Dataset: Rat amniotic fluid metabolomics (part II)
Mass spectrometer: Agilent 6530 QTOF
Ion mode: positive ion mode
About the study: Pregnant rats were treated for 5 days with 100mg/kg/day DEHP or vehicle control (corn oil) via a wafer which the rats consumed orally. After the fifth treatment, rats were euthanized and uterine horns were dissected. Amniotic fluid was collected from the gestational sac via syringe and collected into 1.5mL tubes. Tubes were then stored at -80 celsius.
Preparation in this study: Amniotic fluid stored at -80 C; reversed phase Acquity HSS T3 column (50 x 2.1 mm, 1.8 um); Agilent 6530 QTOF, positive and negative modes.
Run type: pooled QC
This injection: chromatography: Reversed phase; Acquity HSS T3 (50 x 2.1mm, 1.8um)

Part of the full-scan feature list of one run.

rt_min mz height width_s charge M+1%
21.13 397.236 1.1e4 7 1 28
21.13 383.221 7.4e3 3 1 26
21.13 253.215 5.4e3 7 - -
21.17 265.178 9.4e3 5 - -
21.18 365.210 2.2e4 7 - -
21.18 198.625 1.5e4 4 2 25
21.18 540.366 6.9e3 5 1 30
21.18 562.350 4.2e3 5 1 30
21.19 281.245 1.6e4 4 1 21
21.19 355.220 1.5e4 3 1 20
21.19 178.113 1.3e4 4 2 24
21.19 358.277 1.1e4 4 - -
21.19 299.256 6.7e3 4 - -
21.19 289.661 5.7e3 6 2 30
21.20 269.209 1.1e4 4 1 16
21.20 317.209 1.1e4 4 - -
21.20 309.214 5.9e3 4 1 22
21.22 402.357 6.2e3 4 1 28
21.23 341.210 2.8e4 5 1 21
21.23 115.958 4.5e3 76 - -
21.24 371.326 8.5e3 4 - -
21.24 357.183 5.6e3 3 - -
21.25 393.308 7.5e3 4 1 26
21.26 372.347 2.7e4 4 1 29
21.26 142.980 4.0e3 27 - -
21.27 383.222 1.2e4 4 1 26
21.30 385.236 6.7e3 4 1 31
21.30 278.144 6.6e3 4 - -
21.30 237.119 4.4e3 5 - -
21.32 253.632 2.1e4 4 1 7
21.32 490.291 1.7e4 4 1 27
21.32 422.323 5.9e3 4 - -
21.33 127.985 5.6e3 112 - -
21.35 357.188 5.0e3 5 - -
21.36 255.232 1.1e4 4 1 19
21.36 279.224 5.7e3 5 - -
21.37 313.234 9.3e3 4 1 22
21.37 311.194 7.7e3 4 1 24
21.38 247.227 5.6e3 4 1 20
21.38 142.986 4.7e3 3 - -
21.40 315.194 6.8e3 4 - -
21.40 450.358 5.9e3 4 1 40
21.40 333.204 5.2e3 11 - -
21.41 129.979 1.0e4 113 - -
21.41 332.200 5.8e3 4 - -
21.41 323.248 4.2e3 9 - -
21.43 397.236 1.3e4 4 1 24
21.43 421.233 1.6e4 3 1 22
21.43 345.208 1.3e4 4 1 27
21.43 360.362 5.3e3 5 1 31
21.43 399.249 4.7e3 5 - -
21.43 212.594 4.1e3 3 - -
21.44 301.215 2.0e4 4 1 24
21.44 311.192 6.2e3 2 - -
21.44 142.984 3.9e3 3 - -
21.45 398.363 1.4e4 4 1 27
21.45 187.604 7.6e3 4 2 29
21.46 277.216 1.1e4 5 - -
21.46 303.231 8.0e3 3 - -
21.47 367.231 5.5e3 4 - -
21.48 583.756 5.9e3 4 - -
21.48 207.173 4.3e3 3 - -
21.48 645.294 2.2e4 5 1 42
21.48 313.235 1.6e4 4 1 21
21.48 613.267 1.1e4 6 1 52
21.48 667.276 5.4e3 5 1 47
21.48 581.242 5.3e3 6 - -
21.49 659.272 4.6e3 6 1 45
21.50 144.567 1.2e4 4 - -
21.50 333.181 1.1e4 6 - -
21.50 339.183 4.3e3 5 - -
21.51 637.442 3.0e4 3 1 37
21.51 376.217 2.0e4 4 - -
21.51 927.660 1.9e4 3 1 64
21.51 381.198 1.4e4 4 1 27
21.51 179.607 1.2e4 4 2 24
21.51 349.210 1.1e4 3 1 26
21.51 353.167 1.1e4 4 1 24
21.51 377.207 7.4e3 3 - -
21.51 649.400 7.2e3 3 1 52
21.51 261.221 6.6e3 3 1 19
21.51 332.146 6.2e3 4 - -
21.51 653.409 5.6e3 3 1 37
21.51 965.608 5.0e3 2 1 63
21.51 557.456 4.7e3 3 1 35
21.51 159.093 4.4e3 5 2 26
21.51 124.054 4.4e3 4 - -
21.51 448.340 4.3e3 5 - -
21.51 647.396 4.3e3 4 - -
21.51 322.242 4.2e3 4 - -
21.51 374.172 4.0e3 3 - -
21.52 503.333 4.9e3 4 - -
21.52 429.265 4.5e3 4 - -
21.53 417.264 4.6e3 4 1 29
21.54 551.194 8.9e3 4 - -
21.54 531.225 5.5e3 6 1 34
21.54 359.202 4.1e3 2 - -
21.54 463.246 4.0e3 3 - -
21.55 401.749 1.5e4 3 1 15
21.55 401.286 1.4e4 3 - -
